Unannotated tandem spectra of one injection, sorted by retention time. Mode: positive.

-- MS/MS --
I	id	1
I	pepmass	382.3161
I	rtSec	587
#	m/z (Th)	INTENSITY
1	380.286	999
2	146.109	705
3	185.138	599
4	147.128	588
5	254.194	517
6	279.262	505
7	239.234	482
8	307.254	482
9	104.079	458
10	299.155	458
11	353.869	458
12	339.312	435
13	121.121	423
14	316.161	423
15	255.169	411
16	161.128	364

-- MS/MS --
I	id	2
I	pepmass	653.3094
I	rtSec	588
#	m/z (Th)	INTENSITY
1	552.274	999
2	566.287	830
3	422.244	820
4	503.241	801
5	535.269	626
6	421.235	613
7	551.266	574
8	593.275	549
9	451.214	524
10	423.246	491
11	522.299	491
12	465.226	460
13	553.274	453
14	452.217	421
15	635.286	421
16	568.294	415
17	580.266	415
18	579.261	386

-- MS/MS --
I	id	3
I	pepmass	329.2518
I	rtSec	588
#	m/z (Th)	INTENSITY
1	323.078	999
2	212.243	850
3	253.256	850
4	279.112	850
5	286.334	744

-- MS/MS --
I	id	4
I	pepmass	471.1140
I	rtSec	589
#	m/z (Th)	INTENSITY
1	172.116	999
2	468.541	541
3	116.052	435
4	200.954	396
5	468.340	304
6	128.144	280
7	345.229	256
8	220.073	251
9	408.283	232
10	301.220	217
11	398.013	208
12	467.535	208
13	360.346	193
14	117.055	188
15	334.118	188
16	288.021	183
17	444.398	183
18	173.117	179

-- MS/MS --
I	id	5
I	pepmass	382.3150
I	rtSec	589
#	m/z (Th)	INTENSITY
1	320.262	999
2	380.284	986
3	187.153	658
4	379.286	592
5	131.936	565
6	119.086	552
7	197.136	552
8	369.964	539
9	100.075	526
10	76.875	500
11	226.944	500
12	173.134	487
13	289.234	487
14	225.154	460

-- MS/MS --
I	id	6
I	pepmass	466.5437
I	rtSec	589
#	m/z (Th)	INTENSITY
1	242.293	999
2	114.884	830
3	355.969	779
4	389.683	779
5	240.269	762
6	400.367	762
7	407.720	745
8	264.917	711
9	243.287	694
10	435.698	694
11	186.856	677
12	215.258	644
13	277.247	644
14	446.381	644
15	214.010	627
16	325.871	627
17	397.366	627
18	180.178	610

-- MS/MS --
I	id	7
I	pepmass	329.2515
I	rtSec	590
#	m/z (Th)	INTENSITY
1	129.072	999
2	159.090	959
3	327.325	899
4	155.106	879
5	286.307	839
6	101.940	819
7	281.248	819
8	134.992	779
9	136.858	779
10	220.112	779

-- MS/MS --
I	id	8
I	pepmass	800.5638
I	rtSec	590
#	m/z (Th)	INTENSITY
1	624.516	999
2	625.522	200
3	466.534	162
4	666.528	97
5	796.515	97
6	628.173	90
7	175.955	87
8	675.382	84
9	131.980	82
10	211.151	80
11	632.816	80
12	706.840	79
13	341.250	75
14	717.398	75
15	311.258	73
16	438.215	72
17	292.187	70
18	237.164	68

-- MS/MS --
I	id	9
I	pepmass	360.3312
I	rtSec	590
#	m/z (Th)	INTENSITY
1	158.964	999
2	127.078	537
3	226.949	518
4	108.847	452
5	138.835	405
6	243.219	396
7	339.169	367
8	340.673	367
9	343.331	358
10	328.146	330

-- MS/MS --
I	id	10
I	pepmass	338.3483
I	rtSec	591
#	m/z (Th)	INTENSITY
1	251.239	999
2	184.171	898
3	285.194	721
4	297.293	721
5	201.224	607
6	280.271	607
7	149.129	569
8	114.092	544
9	170.153	493
10	171.152	493
11	336.309	493
12	198.186	480
13	298.907	480
14	107.081	468
15	291.133	455
16	322.324	455
17	336.258	443

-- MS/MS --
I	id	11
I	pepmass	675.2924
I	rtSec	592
#	m/z (Th)	INTENSITY
1	587.261	999
2	565.277	934
3	588.265	691
4	584.237	568
5	549.291	462
6	589.267	452
7	514.233	400
8	550.291	328
9	573.244	308
10	571.281	291
11	615.257	281
12	556.235	250
13	524.201	243
14	414.760	229
15	566.282	229
16	600.239	212
17	529.246	202
18	119.086	198

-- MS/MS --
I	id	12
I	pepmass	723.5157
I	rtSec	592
#	m/z (Th)	INTENSITY
1	285.240	999
2	563.467	765
3	335.258	470
4	723.506	418
5	707.503	302
6	261.220	289
7	564.466	244
8	545.461	210
9	369.245	205
10	277.214	190
11	163.146	187
12	561.452	178
13	685.431	174
14	336.269	171
15	689.492	165
16	227.124	147
17	286.243	142
18	439.336	137

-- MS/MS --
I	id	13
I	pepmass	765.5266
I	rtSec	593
#	m/z (Th)	INTENSITY
1	469.276	999
2	470.279	602
3	537.303	413
4	285.238	321
5	763.501	319
6	762.482	193
7	761.471	160
8	538.304	156
9	211.201	142
10	585.447	140
11	603.466	140
12	313.275	121
13	320.231	119
14	319.218	115
15	469.049	111
16	471.284	111
17	746.541	111
18	447.294	103

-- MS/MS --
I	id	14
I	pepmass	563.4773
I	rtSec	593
#	m/z (Th)	INTENSITY
1	285.241	999
2	261.220	428
3	545.455	406
4	335.257	389
5	336.262	271
6	517.385	265
7	109.100	217
8	286.243	200
9	275.159	169
10	95.086	163
11	561.441	163
12	262.220	137
13	243.212	132
14	561.420	130
15	185.130	117
16	559.490	115
17	563.471	115
18	311.321	113

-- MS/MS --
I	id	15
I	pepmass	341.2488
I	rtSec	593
#	m/z (Th)	INTENSITY
1	339.346	999
2	338.343	812
3	199.148	429
4	304.302	411
5	257.077	383

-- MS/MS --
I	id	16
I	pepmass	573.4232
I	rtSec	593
#	m/z (Th)	INTENSITY
1	571.308	999
2	226.120	870
3	529.393	838
4	142.998	773
5	279.262	773
6	221.149	757
7	313.132	757
8	252.265	741
9	489.321	725
10	149.066	709
11	175.151	709
12	345.155	709
13	235.133	693
14	301.224	693
15	535.323	693
16	193.125	677
17	348.246	660
18	471.125	660

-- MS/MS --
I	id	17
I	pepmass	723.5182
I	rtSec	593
#	m/z (Th)	INTENSITY
1	563.464	999
2	285.242	931
3	564.465	432
4	335.257	407
5	707.511	348
6	685.436	241
7	653.478	234
8	261.219	213
9	545.458	213
10	561.445	202
11	286.246	195
12	671.488	195
13	565.475	193
14	135.117	164
15	689.498	164
16	109.098	160
17	719.467	156
18	336.257	147

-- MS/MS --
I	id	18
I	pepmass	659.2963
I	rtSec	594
#	m/z (Th)	INTENSITY
1	599.253	999
2	641.279	527
3	601.271	399
4	627.262	326
5	657.445	311
6	537.220	290
7	602.263	243
8	609.244	240
9	583.258	237
10	538.228	227
11	600.256	222
12	642.269	206
13	526.203	188
14	610.246	183
15	655.452	175
16	521.194	172
17	501.210	167
18	509.199	159

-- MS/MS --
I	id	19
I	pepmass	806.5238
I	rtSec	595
#	m/z (Th)	INTENSITY
1	549.253	999
2	802.561	885
3	497.309	822
4	498.308	794
5	331.187	639
6	804.557	354
7	803.551	337
8	456.232	320
9	638.294	320
10	676.373	320
11	240.242	303
12	619.255	286
13	619.295	280
14	163.073	234
15	281.194	234
16	469.200	234
17	499.281	234
18	750.836	234

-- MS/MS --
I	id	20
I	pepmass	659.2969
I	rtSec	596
#	m/z (Th)	INTENSITY
1	600.266	999
2	599.262	905
3	627.257	708
4	641.269	641
5	583.271	413
6	628.263	377
7	537.224	295
8	521.198	285
9	536.218	273
10	500.213	249
11	538.233	249
12	601.264	225
13	499.211	222
14	531.256	219
15	540.201	213
16	613.229	200
17	642.276	191
18	555.257	179

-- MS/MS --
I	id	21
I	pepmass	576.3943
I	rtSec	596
#	m/z (Th)	INTENSITY
1	574.409	999
2	573.902	412
3	413.314	346
4	573.412	324
5	402.301	280
6	566.409	264
7	551.464	258
8	285.237	236
9	447.269	236
10	459.308	236
11	197.998	230
12	285.264	220
13	300.889	220
14	273.248	214
15	378.903	214
16	487.316	214
17	525.396	214
18	565.400	214

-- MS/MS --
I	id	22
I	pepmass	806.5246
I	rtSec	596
#	m/z (Th)	INTENSITY
1	806.516	999
2	637.312	259
3	497.304	248
4	549.263	212
5	313.270	207
6	550.251	182
7	281.211	166
8	802.559	166
9	331.189	163
10	301.221	147
11	498.313	147
12	759.452	142
13	513.290	136
14	293.130	128
15	803.161	128
16	804.593	128
17	522.307	125
18	282.930	122

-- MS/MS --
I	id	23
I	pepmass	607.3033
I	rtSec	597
#	m/z (Th)	INTENSITY
1	547.272	999
2	548.277	384
3	505.224	228
4	461.234	224
5	549.272	224
6	460.230	185
7	506.225	173
8	492.247	137
9	576.390	130
10	447.213	125
11	462.234	125
12	605.428	122
13	578.261	120
14	592.276	110
15	522.259	108
16	550.275	106
17	482.229	103
18	431.192	101

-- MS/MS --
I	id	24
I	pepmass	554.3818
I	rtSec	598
#	m/z (Th)	INTENSITY
1	552.395	999
2	372.278	847
3	499.861	757
4	551.889	741
5	543.906	696
6	144.074	681
7	254.141	681
8	163.148	666
9	275.203	666
10	544.027	651
11	249.153	636
12	226.953	606
13	418.861	606
14	552.864	590
15	230.992	575
16	281.102	545
17	284.808	545
18	336.923	545

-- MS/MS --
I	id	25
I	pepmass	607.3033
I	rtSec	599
#	m/z (Th)	INTENSITY
1	547.270	999
2	460.226	336
3	548.276	336
4	576.890	308
5	505.226	181
6	447.214	168
7	461.240	164
8	576.386	151
9	341.251	138
10	604.430	135
11	519.243	126
12	603.443	126
13	605.393	124
14	549.277	120
15	579.298	118
16	487.242	114
17	137.112	113
18	226.955	107

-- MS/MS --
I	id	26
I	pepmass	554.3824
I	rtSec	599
#	m/z (Th)	INTENSITY
1	554.374	999
2	352.800	64
3	552.569	62
4	226.947	59
5	141.131	58
6	309.208	53
7	520.173	52
8	551.587	50
9	166.084	49
10	206.101	49
11	231.098	49
12	242.925	49
13	552.509	47
14	472.917	46
15	543.911	44
16	237.076	43
17	291.188	42
18	368.340	42

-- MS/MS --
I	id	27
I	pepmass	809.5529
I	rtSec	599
#	m/z (Th)	INTENSITY
1	807.519	999
2	497.305	253
3	498.315	248
4	469.273	221
5	722.464	186
6	789.517	186
7	541.314	180
8	806.513	162
9	335.224	156
10	468.405	156
11	373.106	153
12	484.233	144
13	805.517	138
14	423.202	135
15	706.419	135
16	738.483	135
17	305.033	133
18	597.535	133

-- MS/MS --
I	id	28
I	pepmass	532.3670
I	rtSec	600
#	m/z (Th)	INTENSITY
1	530.526	999
2	529.381	880
3	465.222	673
4	530.419	673
5	530.325	608
6	529.421	597
7	483.768	587
8	233.135	576
9	499.331	565
10	339.162	543
11	320.188	510
12	226.962	478
13	338.206	478
14	158.967	434
15	380.280	434
16	134.094	413
17	257.103	413
18	362.935	413

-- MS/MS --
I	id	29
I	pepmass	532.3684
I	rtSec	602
#	m/z (Th)	INTENSITY
1	530.529	999
2	530.323	483
3	529.378	333
4	465.219	297
5	530.356	222
6	315.165	183
7	521.368	175
8	210.124	147
9	521.863	147
10	153.055	144
11	530.262	144
12	218.091	142
13	222.166	142
14	111.120	139
15	529.349	139
16	463.355	136
17	232.127	133
18	522.375	133

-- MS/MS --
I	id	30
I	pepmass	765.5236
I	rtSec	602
#	m/z (Th)	INTENSITY
1	763.497	999
2	469.278	270
3	317.205	133
4	243.083	106
5	470.290	100
6	535.294	97
7	537.320	92
8	151.175	83
9	257.169	83
10	319.220	83
11	587.464	77
12	193.017	76
13	288.251	73
14	471.267	71
15	184.076	70
16	395.330	68
17	485.411	68
18	746.541	67

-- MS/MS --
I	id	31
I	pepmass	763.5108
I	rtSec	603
#	m/z (Th)	INTENSITY
1	469.278	999
2	535.284	378
3	317.208	305
4	470.282	203
5	536.297	173
6	184.073	138
7	601.446	134
8	761.484	134
9	229.138	106
10	471.275	106
11	285.243	95
12	537.283	89
13	230.148	87
14	748.561	84
15	311.258	83
16	635.418	83
17	736.763	83
18	697.441	81

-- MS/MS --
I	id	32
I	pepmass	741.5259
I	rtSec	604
#	m/z (Th)	INTENSITY
1	561.452	999
2	285.242	662
3	351.252	289
4	277.215	276
5	579.464	253
6	179.144	242
7	562.453	241
8	286.245	159
9	563.456	148
10	580.470	117
11	221.153	107
12	229.234	94
13	151.114	93
14	135.118	89
15	739.490	89
16	278.220	76
17	352.259	72
18	136.121	62

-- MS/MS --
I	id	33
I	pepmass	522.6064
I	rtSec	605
#	m/z (Th)	INTENSITY
1	520.617	999
2	151.151	810
3	270.315	797
4	256.061	689
5	296.130	689
6	448.926	689
7	231.243	662
8	247.838	635
9	520.583	621
10	143.074	608
11	270.291	608
12	512.921	608
13	442.250	594
14	210.147	581
15	439.250	567
16	282.940	540
17	205.116	527
18	253.076	527

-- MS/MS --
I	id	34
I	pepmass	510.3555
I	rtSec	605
#	m/z (Th)	INTENSITY
1	508.579	999
2	508.551	814
3	257.245	231
4	229.213	161
5	342.186	146
6	284.294	123
7	210.118	119
8	373.207	119
9	341.251	117
10	271.321	115
11	336.269	110
12	507.831	106
13	200.037	99
14	496.774	99
15	134.997	97
16	237.112	97
17	143.079	95
18	508.689	95

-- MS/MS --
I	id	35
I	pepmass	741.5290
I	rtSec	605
#	m/z (Th)	INTENSITY
1	561.450	999
2	285.244	353
3	579.461	345
4	179.143	278
5	562.461	209
6	277.213	189
7	351.252	175
8	580.470	169
9	107.046	135
10	563.460	135
11	171.113	117
12	286.248	109
13	229.211	107
14	211.207	106
15	177.124	91
16	560.961	91
17	738.485	87
18	250.194	78

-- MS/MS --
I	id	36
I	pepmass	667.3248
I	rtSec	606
#	m/z (Th)	INTENSITY
1	667.315	999
2	566.290	229
3	550.286	213
4	575.267	190
5	567.302	180
6	565.283	158
7	465.229	150
8	549.287	138
9	593.275	138
10	503.245	127
11	521.290	104
12	504.250	95
13	623.322	84
14	576.267	80
15	522.294	78
16	665.484	78
17	492.220	71
18	467.249	69

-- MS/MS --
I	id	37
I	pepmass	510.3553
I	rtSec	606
#	m/z (Th)	INTENSITY
1	508.583	999
2	510.348	732
3	508.546	690
4	508.366	118
5	380.280	116
6	226.962	102
7	303.152	97
8	356.905	93
9	502.843	89
10	507.412	89
11	368.783	87
12	256.262	85
13	257.301	85
14	469.038	85
15	329.074	83
16	349.998	83
17	145.105	81
18	474.311	81

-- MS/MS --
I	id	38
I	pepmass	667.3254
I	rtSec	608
#	m/z (Th)	INTENSITY
1	566.286	999
2	549.285	978
3	465.225	803
4	503.245	727
5	649.298	614
6	567.292	538
7	665.489	516
8	575.263	489
9	650.307	477
10	522.293	415
11	594.275	409
12	226.951	385
13	550.294	357
14	664.403	336
15	565.271	330
16	521.288	327
17	421.237	321
18	664.445	318

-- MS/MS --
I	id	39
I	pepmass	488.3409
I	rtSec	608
#	m/z (Th)	INTENSITY
1	486.391	999
2	477.349	284
3	363.234	255
4	183.150	250
5	334.791	250
6	351.700	250
7	356.258	244
8	485.787	238
9	469.458	233
10	485.344	233
11	259.197	221
12	245.109	210
13	220.930	204
14	336.253	204
15	478.850	199
16	486.339	182
17	486.493	182

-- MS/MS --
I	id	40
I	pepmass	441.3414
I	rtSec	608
#	m/z (Th)	INTENSITY
1	144.082	999
2	226.949	460
3	158.966	450
4	135.082	421
5	144.984	421
6	135.115	411
7	165.105	411
8	116.109	401
9	278.215	392
10	385.818	382
11	424.310	372
12	371.826	362
13	372.164	362
14	234.785	343
15	375.298	343
16	439.345	343

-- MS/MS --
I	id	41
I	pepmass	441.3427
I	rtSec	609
#	m/z (Th)	INTENSITY
1	375.288	999
2	376.290	355
3	439.302	228
4	173.142	181
5	238.905	174
6	151.080	171
7	213.105	144
8	294.095	144
9	371.183	144
10	158.954	141
11	363.007	141
12	356.296	134
13	363.724	134
14	105.066	131
15	275.193	131
16	360.225	131
17	439.332	131
18	333.180	127

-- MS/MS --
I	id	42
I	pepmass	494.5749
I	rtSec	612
#	m/z (Th)	INTENSITY
1	270.313	999
2	492.554	697
3	477.380	669
4	478.396	452
5	405.233	443
6	422.390	443
7	242.283	424
8	398.883	405
9	430.929	405
10	133.089	396
11	271.307	396
12	425.135	386
13	95.082	367
14	226.953	367
15	289.780	367
16	320.266	367
17	244.092	358
18	288.927	358

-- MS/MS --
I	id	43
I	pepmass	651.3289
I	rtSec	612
#	m/z (Th)	INTENSITY
1	559.269	999
2	633.299	407
3	560.275	396
4	605.269	319
5	579.298	242
6	578.280	233
7	588.267	232
8	476.214	210
9	461.208	161
10	499.217	161
11	473.232	159
12	460.222	156
13	561.269	152
14	606.271	145
15	531.234	144
16	549.279	144
17	575.262	144
18	422.243	137

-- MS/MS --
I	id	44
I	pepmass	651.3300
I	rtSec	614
#	m/z (Th)	INTENSITY
1	559.271	999
2	633.305	916
3	560.272	654
4	561.279	315
5	634.311	262
6	587.264	252
7	549.287	208
8	588.268	162
9	635.320	135
10	578.282	113
11	503.246	111
12	504.248	105
13	475.216	103
14	459.219	98
15	486.241	95
16	515.241	93
17	579.292	93
18	649.450	85

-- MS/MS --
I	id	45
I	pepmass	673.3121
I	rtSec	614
#	m/z (Th)	INTENSITY
1	600.267	999
2	599.258	793
3	601.269	430
4	627.269	308
5	583.271	244
6	655.287	241
7	484.223	206
8	376.277	196
9	526.190	189
10	471.912	180
11	538.233	157
12	600.071	154
13	610.250	151
14	633.320	151
15	301.207	148
16	226.953	144
17	313.279	144
18	540.236	144

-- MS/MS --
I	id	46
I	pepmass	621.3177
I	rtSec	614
#	m/z (Th)	INTENSITY
1	547.269	999
2	548.273	511
3	549.285	410
4	505.250	378
5	619.292	310
6	340.355	278
7	619.412	237
8	550.280	228
9	575.268	219
10	550.138	214
11	162.941	210
12	473.301	201
13	618.597	196
14	390.202	192
15	520.412	192
16	535.236	192
17	373.141	187
18	548.334	187

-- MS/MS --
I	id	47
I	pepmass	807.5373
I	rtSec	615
#	m/z (Th)	INTENSITY
1	721.453	999
2	497.308	744
3	789.514	500
4	569.327	455
5	680.438	454
6	679.435	425
7	722.449	395
8	761.480	392
9	681.428	339
10	790.513	216
11	712.440	209
12	762.477	206
13	583.344	193
14	226.950	190
15	498.313	189
16	301.090	187
17	371.173	168
18	639.415	160

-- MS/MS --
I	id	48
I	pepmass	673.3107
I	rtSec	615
#	m/z (Th)	INTENSITY
1	599.264	999
2	627.249	715
3	600.266	503
4	670.487	496
5	526.200	474
6	583.271	467
7	628.258	459
8	655.291	459
9	358.158	452
10	537.232	452
11	554.219	430
12	609.244	423
13	669.473	372
14	339.199	336
15	498.211	336
16	508.185	328
17	548.356	328
18	555.227	328

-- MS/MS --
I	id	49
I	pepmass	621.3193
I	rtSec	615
#	m/z (Th)	INTENSITY
1	547.265	999
2	561.283	444
3	550.274	344
4	562.288	340
5	549.286	326
6	618.365	318
7	462.242	311
8	548.264	281
9	618.443	263
10	575.271	248
11	461.228	237
12	341.247	229
13	619.435	229
14	459.211	218
15	593.286	218
16	339.862	203
17	619.378	203
18	199.089	200

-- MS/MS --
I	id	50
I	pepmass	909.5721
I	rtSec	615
#	m/z (Th)	INTENSITY
1	631.330	999
2	226.952	757
3	494.553	660
4	269.050	572
5	634.878	563
6	747.507	505
7	487.132	485
8	242.202	466
9	248.143	466
10	363.224	456
11	651.178	456
12	154.017	446
13	395.694	446
14	632.331	446
15	443.288	437
16	285.234	427
17	365.102	427
18	770.849	417

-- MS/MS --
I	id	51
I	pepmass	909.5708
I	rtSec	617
#	m/z (Th)	INTENSITY
1	909.558	999
2	631.333	163
3	226.954	120
4	522.599	108
5	747.518	103
6	632.338	100
7	433.320	85
8	430.918	81
9	227.959	56
10	166.197	55
11	185.044	55
12	273.189	53
13	335.273	49
14	158.980	48
15	629.497	48
16	820.689	46
17	163.061	45
18	230.037	45

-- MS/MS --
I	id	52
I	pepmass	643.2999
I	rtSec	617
#	m/z (Th)	INTENSITY
1	539.239	999
2	641.430	775
3	285.243	714
4	599.404	622
5	470.306	479
6	263.151	469
7	134.117	459
8	238.911	459
9	207.142	449
10	283.275	449
11	189.122	439
12	303.221	439
13	510.108	439
14	331.222	418
15	441.317	418
16	476.264	418
17	146.123	408
18	372.826	408

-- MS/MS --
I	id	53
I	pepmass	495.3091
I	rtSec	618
#	m/z (Th)	INTENSITY
1	226.952	999
2	493.555	586
3	270.321	465
4	390.021	428
5	294.939	391
6	380.714	353
7	381.196	353
8	361.817	345
9	436.404	345
10	482.364	345
11	493.734	345
12	465.264	330
13	240.276	323
14	158.959	308
15	459.448	308
16	159.020	300
17	184.889	300
18	395.350	300

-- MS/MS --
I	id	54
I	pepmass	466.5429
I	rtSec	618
#	m/z (Th)	INTENSITY
1	242.287	999
2	463.298	666
3	366.275	477
4	464.297	432
5	340.262	405
6	203.123	396
7	424.385	378
8	215.991	369
9	136.114	351
10	367.213	342
11	222.083	333
12	213.102	324
13	463.780	324
14	243.284	315
15	270.314	315
16	464.308	279

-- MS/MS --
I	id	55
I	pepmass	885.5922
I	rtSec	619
#	m/z (Th)	INTENSITY
1	495.300	999
2	413.264	297
3	494.565	281
4	496.302	259
5	495.572	162
6	414.269	129
7	497.310	76
8	881.603	55
9	496.572	53
10	410.473	51
11	415.276	44
12	498.313	40
13	496.229	39
14	301.142	36
15	681.151	36
16	832.274	34
17	411.472	33
18	285.263	30

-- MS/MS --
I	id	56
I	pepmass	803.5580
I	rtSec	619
#	m/z (Th)	INTENSITY
1	413.266	999
2	414.268	324
3	301.141	108
4	761.481	100
5	681.412	93
6	721.450	73
7	415.274	55
8	410.467	43
9	679.437	42
10	313.276	31
11	498.306	29
12	497.312	28
13	682.418	27
14	762.474	26
15	733.479	25
16	639.422	24
17	803.565	24
18	501.385	24

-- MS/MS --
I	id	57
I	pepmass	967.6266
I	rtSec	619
#	m/z (Th)	INTENSITY
1	495.297	999
2	494.565	679
3	496.305	369
4	495.565	294
5	226.950	215
6	496.568	113
7	497.571	93
8	539.203	81
9	495.437	79
10	559.462	77
11	400.240	74
12	476.254	74
13	654.528	73
14	466.553	70
15	698.852	70
16	896.750	70
17	293.069	68
18	346.025	68

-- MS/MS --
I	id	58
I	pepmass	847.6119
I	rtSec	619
#	m/z (Th)	INTENSITY
1	375.287	999
2	495.299	409
3	376.290	260
4	496.297	168
5	555.303	94
6	413.280	91
7	497.296	87
8	835.445	87
9	331.221	74
10	847.617	70
11	785.550	64
12	844.700	64
13	665.286	61
14	419.316	60
15	783.525	60
16	377.293	59
17	252.886	57
18	230.257	56

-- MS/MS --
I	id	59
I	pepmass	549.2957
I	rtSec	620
#	m/z (Th)	INTENSITY
1	521.294	999
2	447.216	678
3	435.254	600
4	434.246	595
5	461.229	595
6	448.223	478
7	522.298	404
8	433.201	345
9	547.274	324
10	547.400	319
11	462.238	292
12	413.266	287
13	520.247	274
14	436.253	242
15	534.266	218
16	419.231	213
17	523.301	183
18	434.210	181

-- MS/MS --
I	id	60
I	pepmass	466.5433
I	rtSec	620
#	m/z (Th)	INTENSITY
1	242.284	999
2	335.262	777
3	356.815	610
4	237.044	597
5	239.148	597
6	213.100	583
7	243.285	583
8	260.086	583
9	207.105	555
10	435.316	541
11	464.733	527
12	174.081	514
13	211.108	514
14	341.218	514
15	416.261	514
16	420.948	485
17	464.522	485
18	214.253	430

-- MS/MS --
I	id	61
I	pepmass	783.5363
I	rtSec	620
#	m/z (Th)	INTENSITY
1	373.110	999
2	541.294	985
3	469.275	918
4	653.380	519
5	611.359	430
6	385.184	426
7	470.280	385
8	301.091	327
9	569.328	318
10	781.508	300
11	415.157	278
12	471.218	273
13	393.304	269
14	201.036	264
15	193.197	260
16	226.950	260
17	643.450	251
18	367.254	246

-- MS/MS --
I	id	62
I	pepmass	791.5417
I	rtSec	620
#	m/z (Th)	INTENSITY
1	497.311	999
2	535.291	451
3	602.536	329
4	789.515	315
5	536.294	292
6	498.315	261
7	313.272	238
8	499.317	221
9	375.283	190
10	320.897	150
11	219.148	145
12	616.526	136
13	161.095	131
14	496.653	128
15	727.382	128
16	133.101	125
17	590.500	122
18	275.163	119

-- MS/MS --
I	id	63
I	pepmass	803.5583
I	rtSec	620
#	m/z (Th)	INTENSITY
1	413.265	999
2	497.307	290
3	761.479	221
4	681.414	218
5	414.272	177
6	226.950	140
7	301.140	122
8	801.551	102
9	167.109	89
10	320.865	87
11	680.512	87
12	375.295	82
13	721.456	82
14	399.138	81
15	349.138	77
16	431.283	77
17	800.547	76
18	156.988	72

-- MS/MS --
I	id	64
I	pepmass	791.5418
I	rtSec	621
#	m/z (Th)	INTENSITY
1	791.530	999
2	497.308	152
3	499.319	108
4	789.512	100
5	226.952	97
6	413.255	73
7	498.317	71
8	602.530	63
9	430.918	61
10	362.311	60
11	121.106	59
12	313.270	59
13	535.281	59
14	481.315	58
15	447.279	57
16	423.300	56
17	320.870	53
18	228.949	52

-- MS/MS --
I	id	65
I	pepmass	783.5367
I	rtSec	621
#	m/z (Th)	INTENSITY
1	541.296	999
2	301.091	611
3	469.275	456
4	653.394	424
5	373.111	328
6	226.954	324
7	385.187	324
8	185.044	292
9	642.379	287
10	555.314	278
11	499.254	269
12	541.338	265
13	375.287	260
14	535.380	260
15	302.091	246
16	589.482	246
17	413.266	242
18	303.107	228

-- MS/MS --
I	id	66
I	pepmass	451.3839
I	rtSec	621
#	m/z (Th)	INTENSITY
1	184.068	999
2	352.823	945
3	414.271	799
4	390.317	709
5	292.236	690
6	436.427	690
7	385.187	654
8	275.207	636
9	316.835	636
10	413.303	636
11	431.270	636
12	449.327	636
13	413.258	508
14	374.345	491

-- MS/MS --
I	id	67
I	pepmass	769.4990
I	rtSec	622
#	m/z (Th)	INTENSITY
1	491.266	999
2	226.949	993
3	375.285	887
4	492.268	730
5	498.911	500
6	587.471	486
7	362.923	408
8	243.089	368
9	702.885	355
10	566.891	348
11	97.039	342
12	493.108	335
13	137.138	329
14	242.928	322
15	440.390	315
16	476.816	309
17	414.214	302
18	201.173	296

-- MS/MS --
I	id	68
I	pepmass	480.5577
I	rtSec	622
#	m/z (Th)	INTENSITY
1	480.552	999
2	362.932	79
3	153.088	76
4	342.849	73
5	181.112	68
6	477.338	65
7	243.278	63
8	262.793	62
9	270.332	62
10	330.282	60
11	478.304	59
12	403.721	57

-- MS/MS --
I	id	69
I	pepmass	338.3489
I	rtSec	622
#	m/z (Th)	INTENSITY
1	254.250	999
2	200.862	664
3	111.114	632
4	303.311	616
5	321.314	500
6	167.204	437
7	107.085	382
8	196.177	367
9	167.148	351
10	237.232	351
11	134.986	344
12	156.139	344
13	240.230	344
14	128.108	328
15	171.170	297
16	230.028	297
17	251.234	297
18	304.314	297

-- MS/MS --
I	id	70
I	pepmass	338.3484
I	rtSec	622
#	m/z (Th)	INTENSITY
1	321.315	999
2	303.306	575
3	322.320	263
4	268.274	254
5	111.117	250
6	128.107	219
7	149.139	210
8	213.213	210
9	165.168	208
10	142.125	201
11	323.318	181
12	177.161	164
13	163.151	155
14	336.149	155
15	226.220	150
16	282.279	141
17	335.211	141
18	153.129	139

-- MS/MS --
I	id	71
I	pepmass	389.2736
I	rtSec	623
#	m/z (Th)	INTENSITY
1	149.024	999
2	335.241	846
3	254.976	588
4	333.239	552
5	279.158	529
6	114.105	517
7	121.102	494
8	238.908	494
9	340.839	482
10	273.209	470
11	284.838	470
12	123.114	447
13	91.052	435
14	324.068	411
15	345.944	411
16	331.184	282

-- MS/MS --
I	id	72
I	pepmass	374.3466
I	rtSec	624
#	m/z (Th)	INTENSITY
1	345.282	999
2	85.978	583
3	364.384	572
4	155.121	561
5	82.054	505
6	249.111	460
7	341.309	426
8	261.021	415
9	370.048	415
10	333.279	393

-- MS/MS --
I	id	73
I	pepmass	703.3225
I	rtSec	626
#	m/z (Th)	INTENSITY
1	601.277	999
2	599.259	756
3	226.947	716
4	587.261	695
5	602.288	668
6	579.293	594
7	514.224	580
8	430.915	547
9	598.246	439
10	543.260	405
11	587.909	385
12	701.448	364
13	294.944	351
14	511.428	351
15	701.599	324
16	253.091	317
17	320.864	304
18	353.360	304

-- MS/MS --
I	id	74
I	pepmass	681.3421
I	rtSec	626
#	m/z (Th)	INTENSITY
1	580.300	999
2	581.306	413
3	479.238	408
4	565.280	289
5	579.312	254
6	566.288	212
7	551.259	201
8	480.241	191
9	576.268	191
10	448.263	175
11	607.294	161
12	226.945	145
13	579.254	142
14	581.633	142
15	240.088	124
16	116.054	121
17	521.291	121
18	428.214	117

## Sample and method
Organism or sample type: Cyanobacteria
MS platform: maXis
Preparation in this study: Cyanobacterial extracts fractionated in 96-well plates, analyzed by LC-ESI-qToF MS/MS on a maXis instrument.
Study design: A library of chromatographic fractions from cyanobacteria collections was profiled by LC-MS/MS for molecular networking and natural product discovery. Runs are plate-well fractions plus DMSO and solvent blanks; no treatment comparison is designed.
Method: LC-ESI-qToF MS/MS, maXis
Dataset: Cyanobacteria
